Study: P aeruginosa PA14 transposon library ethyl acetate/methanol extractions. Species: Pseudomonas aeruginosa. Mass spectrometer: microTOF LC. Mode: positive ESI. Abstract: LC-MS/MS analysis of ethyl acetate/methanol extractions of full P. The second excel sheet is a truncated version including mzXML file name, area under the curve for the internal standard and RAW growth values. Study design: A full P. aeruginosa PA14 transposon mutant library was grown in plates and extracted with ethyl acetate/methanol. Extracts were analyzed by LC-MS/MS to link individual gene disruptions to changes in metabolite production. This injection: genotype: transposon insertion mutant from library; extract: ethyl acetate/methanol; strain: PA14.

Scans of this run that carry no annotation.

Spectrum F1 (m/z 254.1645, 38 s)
195.114:999 167.120:198 125.074:175 196.119:118 254.166:86 98.061:84 194.134:58 122.099:53

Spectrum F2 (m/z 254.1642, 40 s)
195.113:999 167.119:252 154.073:207 125.072:170 98.061:97 254.160:96 194.123:90 196.117:85 197.136:62 224.278:56 68.051:53 166.136:50 168.116:50 202.080:43

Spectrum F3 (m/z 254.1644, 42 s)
195.113:999 125.071:290 167.125:247 196.121:166 237.123:109 71.048:95 254.161:95 98.061:87 161.057:87 138.086:84 166.144:76 93.046:71 137.046:71 198.939:71

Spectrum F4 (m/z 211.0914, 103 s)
168.069:999 196.063:864 183.090:341 197.069:240 169.067:137 184.093:107 192.068:107 110.069:82 181.075:82 193.076:74 156.998:67 131.069:61 135.091:61 148.087:61

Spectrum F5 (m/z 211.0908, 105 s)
211.088:999 168.067:639 183.093:563 196.065:389 169.072:99 184.098:71 197.069:68 154.072:63 185.068:46 136.100:42 110.072:38 120.996:36 138.123:35 142.053:34

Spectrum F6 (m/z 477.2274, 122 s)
229.157:999 151.059:495 214.050:490 378.129:290 249.091:276 150.058:271 263.067:192 152.061:165 157.097:157 201.138:154 209.094:135 168.067:133 230.160:130 237.126:130

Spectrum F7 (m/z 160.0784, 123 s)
160.077:999 117.059:183 91.055:104 105.048:87 158.062:85 142.071:84 118.069:65 130.067:47 145.056:44 132.041:43 77.039:41 133.091:40 140.055:39 143.088:39

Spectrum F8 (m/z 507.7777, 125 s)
314.172:999 266.126:493 217.124:378 346.153:348 474.212:348 345.170:338 363.179:316 473.221:260 300.146:244 344.175:217 180.113:198 491.235:193 318.167:187 315.170:182

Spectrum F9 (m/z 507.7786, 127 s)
217.118:999 314.171:686 474.216:475 266.131:390 346.151:368 110.071:348 363.180:313 345.165:240 249.099:225 296.163:217 191.085:213 473.223:204 315.170:188 235.118:173

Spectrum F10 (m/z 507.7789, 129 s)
217.119:999 314.173:754 266.126:337 363.177:315 474.214:266 191.080:261 346.158:203 315.169:173 237.117:168 235.118:163 345.169:139 155.094:135 110.074:135 473.233:119

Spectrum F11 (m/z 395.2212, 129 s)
110.072:999 266.128:652 155.094:291 70.064:221 249.104:215 209.092:207 226.114:170 181.107:137 217.123:121 235.122:121 248.118:110 187.109:105 302.155:105 345.179:105

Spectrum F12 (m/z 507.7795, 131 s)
217.118:999 314.171:559 266.125:512 363.182:412 346.155:357 110.072:322 474.209:303 155.095:301 345.168:277 191.082:194 237.120:193 180.111:145 213.126:145 208.110:145

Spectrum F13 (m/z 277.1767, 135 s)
70.067:999 211.146:890 169.132:884 183.150:702 227.108:438 147.074:317 244.130:305 84.045:253 86.098:245 184.152:227 98.061:213 100.076:184 197.123:164 209.153:141

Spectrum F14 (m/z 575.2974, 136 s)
428.216:999 217.132:793 331.160:571 245.131:555 218.141:245 226.120:234 120.084:186 198.125:167 429.213:154 244.132:152 342.180:125 195.114:120 227.114:120 323.172:112

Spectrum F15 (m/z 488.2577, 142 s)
341.183:999 244.132:434 217.136:424 245.126:387 147.074:293 120.083:213 342.180:144 189.135:91 246.130:87 211.144:84 121.087:79 184.147:77 233.130:77 261.124:72

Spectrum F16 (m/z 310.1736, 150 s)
244.169:999 147.112:767 70.066:611 217.134:497 120.082:490 245.163:280 129.104:243 300.166:224 130.085:203 104.052:166 218.145:152 84.082:151 226.156:148 227.143:139

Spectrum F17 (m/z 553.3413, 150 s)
229.155:999 212.104:401 325.190:193 309.147:177 211.146:148 440.249:146 183.149:125 343.197:125 230.156:102 184.109:101 167.079:93 326.181:86 267.134:82 553.333:69

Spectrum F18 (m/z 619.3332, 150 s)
244.164:999 376.167:346 217.133:231 229.151:181 391.235:163 377.166:132 488.279:107 120.084:86 203.108:72 183.145:69 397.691:69 439.915:68 230.099:63 152.077:58

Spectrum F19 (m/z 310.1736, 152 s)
244.168:999 70.067:736 84.082:528 147.112:353 129.100:267 130.082:256 104.054:254 300.171:244 217.140:227 226.150:193 227.140:184 120.086:165 181.101:116 210.141:97

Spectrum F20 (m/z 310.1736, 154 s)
244.166:999 70.067:354 217.131:346 147.112:318 104.057:235 130.080:188 120.079:144 129.099:138 194.122:102 174.133:100 185.109:97 139.091:94 116.069:91 218.143:91

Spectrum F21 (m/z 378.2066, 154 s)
229.155:999 167.081:742 157.061:486 212.106:326 195.080:281 203.063:242 184.109:204 125.068:164 309.152:162 183.144:157 230.161:152 115.054:140 213.103:137 175.071:130

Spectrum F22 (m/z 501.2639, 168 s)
230.115:999 183.147:382 229.098:345 213.088:288 155.081:223 217.128:218 233.131:181 252.129:149 240.159:139 496.265:134 337.233:131 245.136:126 261.126:119 183.085:112

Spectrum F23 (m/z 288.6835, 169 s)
110.073:999 116.069:382 178.132:361 223.153:287 251.150:256 206.131:199 70.066:152 181.112:150 179.136:132 214.123:111 234.129:101 112.087:93 152.038:85 183.059:85

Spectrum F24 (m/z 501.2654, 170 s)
230.114:999 213.090:500 337.222:496 155.082:330 301.195:244 233.126:222 261.124:198 183.148:188 231.114:183 229.097:182 136.073:181 204.142:176 245.124:167 269.164:167

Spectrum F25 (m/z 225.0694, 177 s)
179.064:999 180.068:271 207.057:265 197.076:85 153.049:75 129.048:62 208.065:62 171.068:56 196.085:56 131.047:52 181.081:52 152.061:50 163.126:46 172.061:45

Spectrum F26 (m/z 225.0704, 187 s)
179.061:999 207.055:494 180.062:176 197.070:133 208.054:116 181.082:82 170.061:81 178.029:49 101.949:44

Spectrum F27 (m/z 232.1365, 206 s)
232.139:999 159.069:961 186.090:865 172.079:565 162.057:546 175.061:314 120.046:295 160.073:227 158.058:180 147.064:131 130.065:126 188.079:126 146.054:109 230.157:109

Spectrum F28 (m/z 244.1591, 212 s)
159.068:999 184.073:740 172.075:464 160.071:390 158.059:329 162.053:294 213.107:272 146.062:259 177.041:241 175.068:232 242.158:210 168.080:206 155.071:188 198.093:180

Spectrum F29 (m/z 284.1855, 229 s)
198.095:999 184.076:514 159.065:301 175.063:257 226.123:223 267.868:209 183.066:194 240.149:175 210.094:170 186.074:165 254.153:155 158.065:150 227.121:141 174.075:136

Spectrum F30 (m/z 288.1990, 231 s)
270.185:999 159.069:500 184.074:383 286.176:359 271.187:236 160.074:200 198.091:189 172.075:167 158.061:162 175.066:125 199.095:98 183.072:89 185.083:79 202.088:72

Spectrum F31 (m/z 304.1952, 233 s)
286.178:999 184.068:183 162.054:177 175.059:172 176.058:170 174.057:150 159.068:133 287.193:110 199.100:104 302.185:95 202.106:91 185.074:84 145.085:80 186.058:80

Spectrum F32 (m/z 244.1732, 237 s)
244.170:999 159.069:358 172.076:169 242.155:76 184.075:67 160.070:59 185.083:55 173.081:34 168.078:20 130.068:18

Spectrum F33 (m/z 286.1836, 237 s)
286.180:999 198.090:514 159.071:497 184.073:376 186.083:361 175.063:211 172.080:162 162.067:148 176.076:148 185.084:133 146.061:114 160.079:114 270.174:112 129.070:92

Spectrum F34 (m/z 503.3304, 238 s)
244.171:999 260.162:802 245.177:310 261.167:164 242.155:124 258.152:122 162.053:106 394.709:91 262.161:69 246.164:55 328.156:44 289.106:42 409.166:42

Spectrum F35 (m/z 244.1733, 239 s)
244.171:999 159.068:451 172.076:180 160.073:54 242.156:33 185.083:24 175.062:20 184.075:19 130.064:18

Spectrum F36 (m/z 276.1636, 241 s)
175.065:999 274.183:612 159.072:390 147.070:203 202.088:180 177.072:173 178.052:160 273.203:158 160.067:109 188.077:96 158.061:89 162.057:84 163.052:84 189.078:84

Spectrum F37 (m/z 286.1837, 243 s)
286.180:999 159.068:653 198.089:534 160.070:333 184.075:333 183.068:267 162.056:250 186.061:243 158.060:233 185.081:222 176.072:201 188.069:201 212.113:199 146.061:198

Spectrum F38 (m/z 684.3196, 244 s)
409.162:999 410.165:274 472.863:100 411.163:89 224.811:71 227.967:62 477.169:55 382.197:52 284.174:46

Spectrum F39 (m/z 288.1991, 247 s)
288.197:999 286.179:424 159.069:398 175.065:170 184.075:162 186.089:160 172.076:158 198.090:156 160.075:122 188.073:113 176.068:110 158.062:109 183.073:82 162.056:80

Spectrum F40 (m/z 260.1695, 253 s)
260.166:999 175.064:435 147.068:104 188.072:83 146.062:81 176.068:61 189.077:29 159.068:21 186.060:20 174.057:18

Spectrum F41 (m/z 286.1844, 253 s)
286.182:999 159.070:617 198.092:481 184.076:427 175.063:259 172.075:256 160.073:209 162.057:187 186.084:180 158.058:176 212.107:135 176.070:129 185.082:108 183.071:106

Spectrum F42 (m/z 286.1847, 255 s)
286.181:999 159.068:727 184.076:549 198.090:521 162.055:360 175.063:300 158.061:271 172.075:256 186.082:215 160.075:145 188.071:140 199.095:122 183.072:121 176.066:107

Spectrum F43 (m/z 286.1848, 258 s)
286.182:999 159.069:545 198.092:434 184.077:350 175.062:288 172.076:224 162.055:161 185.081:160 183.068:118 226.121:102 188.072:100 158.059:97 199.096:94 284.201:94

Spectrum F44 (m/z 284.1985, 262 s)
198.091:999 184.075:657 159.068:519 162.055:344 185.083:317 172.072:293 183.068:253 186.061:247 158.060:212 160.075:167 175.064:162 174.056:160 212.108:149 199.093:119

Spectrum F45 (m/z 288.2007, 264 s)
288.198:999 159.068:402 286.181:363 184.076:220 198.091:208 162.055:160 172.076:137 175.062:131 186.085:128 158.060:124 183.068:82 160.071:64 226.123:57 212.106:54

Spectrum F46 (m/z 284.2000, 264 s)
198.091:999 184.076:959 159.067:490 186.059:358 172.075:353 158.062:260 183.070:256 162.054:242 175.063:241 185.081:227 226.125:168 174.056:156 240.136:150 188.071:132

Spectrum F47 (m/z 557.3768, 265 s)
270.187:999 272.201:909 286.182:864 288.196:344 271.193:304 284.207:207 273.212:97 355.106:90 184.078:88 185.082:88 289.203:86 287.192:78 274.206:76 212.113:70

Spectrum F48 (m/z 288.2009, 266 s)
288.198:999 286.181:408 159.068:406 198.092:266 184.076:262 175.062:192 172.076:164 186.086:149 162.056:138 158.060:99 183.069:97 185.081:75 176.071:73 146.060:70

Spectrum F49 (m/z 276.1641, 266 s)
274.182:999 175.062:519 188.073:163 273.207:136 176.067:120 147.070:86 146.061:80 276.168:73 159.068:51

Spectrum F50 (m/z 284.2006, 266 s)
184.076:999 198.091:944 159.067:590 185.084:327 183.068:310 158.059:282 186.060:279 162.054:227 212.107:221 240.138:213 175.064:202 172.076:194 226.124:165 146.060:157

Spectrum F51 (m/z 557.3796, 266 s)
270.187:999 286.178:970 272.200:608 288.197:449 287.186:225 273.206:184 271.188:160 159.059:96 184.069:77 403.457:64 217.131:59 274.183:51 289.202:50 371.863:50

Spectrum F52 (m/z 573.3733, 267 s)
286.180:999 288.195:356 287.185:261 289.192:83 198.094:57 186.056:49 496.080:44 170.094:41

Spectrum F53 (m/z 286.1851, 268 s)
286.182:999 198.093:604 159.069:599 184.076:503 162.055:316 175.062:230 185.084:215 172.076:211 158.060:198 183.069:175 186.082:171 212.106:114 199.099:112 146.060:90

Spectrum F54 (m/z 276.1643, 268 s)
274.183:999 175.063:569 273.205:141 188.071:140 176.066:89 159.069:72 147.068:64 276.164:57 146.057:54 173.076:40

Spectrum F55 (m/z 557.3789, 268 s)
286.182:999 270.185:777 272.203:611 288.196:432 271.194:182 287.183:180 273.204:97 289.200:75 159.065:57 332.059:47

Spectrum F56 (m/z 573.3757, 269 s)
286.181:999 288.195:516 287.187:170 198.091:74 202.079:41

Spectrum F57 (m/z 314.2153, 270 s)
314.214:999 184.077:428 159.067:254 160.072:242 188.070:226 175.059:192 174.050:176 162.059:159 172.077:147 198.085:145 158.060:135 312.187:95 297.193:93 173.086:89

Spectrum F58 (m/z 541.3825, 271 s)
270.186:999 272.202:642 271.191:104 273.199:84

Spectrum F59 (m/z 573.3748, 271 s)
286.182:999 288.196:459 289.201:121 287.184:88 284.204:78 162.057:72 272.197:67

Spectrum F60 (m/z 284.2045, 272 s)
198.091:999 184.076:785 159.068:481 186.060:323 185.083:279 284.201:273 172.077:264 183.070:260 175.062:207 188.070:203 158.060:181 212.107:164 226.123:153 199.096:143

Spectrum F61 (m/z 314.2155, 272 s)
314.212:999 159.068:316 184.074:213 175.062:169 189.077:145 185.082:139 186.096:139 162.054:112 172.076:107 240.135:92 188.075:86 226.118:75 216.098:73 312.205:73

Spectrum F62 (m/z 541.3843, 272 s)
270.185:999 272.201:641 271.188:206 273.207:108

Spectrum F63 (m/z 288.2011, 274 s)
288.197:999 159.069:292 286.180:154 175.063:101 172.076:100 186.089:97 162.054:97 184.075:95 198.092:81 158.060:56 160.072:51 188.071:30 146.060:27 185.081:27

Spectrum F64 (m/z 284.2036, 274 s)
198.092:999 184.075:998 159.068:493 186.058:490 284.202:381 183.069:339 172.077:291 175.063:289 146.060:288 240.137:227 162.055:220 160.074:215 188.070:196 212.108:177

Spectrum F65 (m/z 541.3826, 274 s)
272.200:999 270.186:928 273.204:218 271.188:184

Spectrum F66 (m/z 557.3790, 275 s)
272.201:999 288.195:909 270.185:712 286.180:310 271.191:169 273.208:138 284.200:83 289.200:77 290.202:41

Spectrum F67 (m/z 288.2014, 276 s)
288.199:999 159.070:327 175.064:93 186.091:92 172.076:83 162.057:70 286.182:64 160.072:46 158.061:43 188.072:38 176.069:23 198.092:23 146.063:21 184.076:20

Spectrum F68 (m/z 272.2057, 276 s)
272.203:999 159.069:209 270.186:169 172.077:139 184.077:136 185.083:81 186.089:38 160.073:36 173.081:28 168.082:15 198.092:12 175.061:8

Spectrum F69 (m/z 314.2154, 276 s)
159.066:999 184.077:746 160.073:623 175.063:515 172.075:493 158.064:455 296.201:439 162.058:436 198.087:343 188.074:319 163.054:301 186.093:298 312.206:262 183.069:238

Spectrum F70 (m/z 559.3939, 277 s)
272.202:999 288.198:676 270.186:317 273.207:129 271.187:128 289.200:119 286.182:56 159.065:48

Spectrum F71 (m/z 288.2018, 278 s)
288.199:999 159.070:280 186.090:112 162.056:99 172.076:87 175.064:85 286.182:46 160.072:40 158.061:39 188.071:34 146.061:22 270.185:19 176.070:18 173.081:15

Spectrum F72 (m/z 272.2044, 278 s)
272.202:999 159.069:280 270.187:230 184.076:161 185.083:153 172.076:149 160.073:45 173.080:43 168.081:38 175.059:22 199.092:19 198.090:17 186.081:17 188.073:12

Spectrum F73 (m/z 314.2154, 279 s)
314.213:999 159.069:440 172.073:279 175.063:235 184.077:164 162.054:151 185.084:120 188.075:113 186.087:103 160.075:97 212.109:96 176.067:87 216.102:82 202.084:80

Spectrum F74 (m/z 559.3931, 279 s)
272.204:999 288.198:973 270.185:662 289.198:318 271.186:222 273.205:166 286.181:117 300.219:100 298.216:77 414.427:70 85.102:62 211.103:60 217.128:58 269.289:58

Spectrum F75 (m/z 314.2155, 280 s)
314.212:999 184.076:427 159.069:406 172.075:225 175.065:213 198.094:136 160.075:132 162.060:116 186.087:110 210.087:101 174.059:100 185.081:100 212.104:95 188.073:93

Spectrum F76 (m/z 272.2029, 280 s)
272.202:999 270.184:450 159.068:400 184.076:386 185.082:283 172.077:244 186.086:77 173.084:58 146.061:46 160.074:45 174.082:34 130.066:28 198.090:27 188.072:26

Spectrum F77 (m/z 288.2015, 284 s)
288.199:999 175.064:234 188.072:75 286.184:53 159.069:49 186.059:45 146.060:43 147.068:42 176.069:31 189.077:24 162.055:20 172.077:16 202.090:10

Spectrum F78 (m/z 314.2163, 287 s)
314.212:999 159.068:308 172.077:304 175.063:229 184.076:197 185.082:164 162.055:122 176.072:109 188.072:108 198.091:100 186.089:95 183.066:92 160.075:88 158.059:76

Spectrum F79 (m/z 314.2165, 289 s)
314.213:999 159.068:442 172.076:293 184.076:250 175.063:164 162.054:160 158.061:115 296.199:113 216.104:109 160.075:106 146.060:96 174.055:87 186.089:87 188.073:87

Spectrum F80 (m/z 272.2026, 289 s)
272.201:999 270.186:346 172.078:312 184.075:310 159.067:266 185.082:173 160.067:90 186.076:85 175.063:75 168.084:37 145.049:35 176.073:35 187.091:32 174.081:31

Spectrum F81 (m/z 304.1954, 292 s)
302.215:999 175.062:456 159.067:357 304.196:328 202.090:177 162.058:120 186.084:117 160.071:115 188.060:82 250.105:82 133.047:77 173.089:75 178.049:73 218.219:73

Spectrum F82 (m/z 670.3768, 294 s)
381.266:999 315.108:856 527.315:387 503.236:377 357.188:261 171.139:214 239.090:139 153.127:137 263.045:137 333.117:135 257.098:126 153.055:124 253.067:111 286.174:109

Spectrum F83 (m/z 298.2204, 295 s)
298.218:999 159.068:276 172.074:166 184.077:158 185.081:102 173.084:75 296.206:56 186.090:48 198.088:43 160.075:42 175.058:30 196.072:24 210.097:24 168.084:19

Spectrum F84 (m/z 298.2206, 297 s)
298.219:999 159.067:276 184.076:212 172.076:207 185.084:102 198.094:75 173.084:71 186.091:55 210.089:44 296.206:42 199.101:41 175.061:37 160.076:31 146.062:30

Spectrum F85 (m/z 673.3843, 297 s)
381.263:999 673.385:757 315.103:735 527.320:353 503.246:349 211.129:294 382.266:207 357.200:136 333.111:122 305.124:110 134.995:81 212.132:79 579.796:79 316.122:71

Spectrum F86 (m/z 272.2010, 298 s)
272.200:999 270.184:504 159.068:417 184.076:310 185.078:142 172.076:130 175.063:79 93.058:74 199.064:60 173.083:55 161.049:53 186.085:51 174.053:49 183.059:47

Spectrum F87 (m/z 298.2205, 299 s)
298.218:999 159.068:352 184.076:323 172.075:176 185.083:134 186.092:106 296.199:97 173.082:68 198.092:68 160.074:46 168.080:32 197.086:21 196.081:20 187.082:20

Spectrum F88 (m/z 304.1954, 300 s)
302.210:999 301.231:600 159.071:399 175.062:235 172.078:180 188.078:154 189.079:126 304.200:113 176.067:107 200.068:99 186.093:89 147.070:85 284.198:75 146.062:71

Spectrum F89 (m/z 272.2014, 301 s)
272.200:999 184.075:413 270.183:374 159.067:284 172.075:263 185.082:215 186.055:165 200.069:122 188.069:119 214.086:104 175.064:87 146.054:80 147.068:80 160.089:72

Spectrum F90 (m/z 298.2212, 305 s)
298.218:999 184.076:366 185.083:269 159.069:249 172.077:184 186.091:78 160.073:65 168.081:42 198.094:39 296.200:24 173.083:21

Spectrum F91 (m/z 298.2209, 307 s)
298.218:999 184.077:327 159.069:247 185.084:217 172.076:188 186.090:75 168.081:52 173.083:36 160.077:35 198.091:32
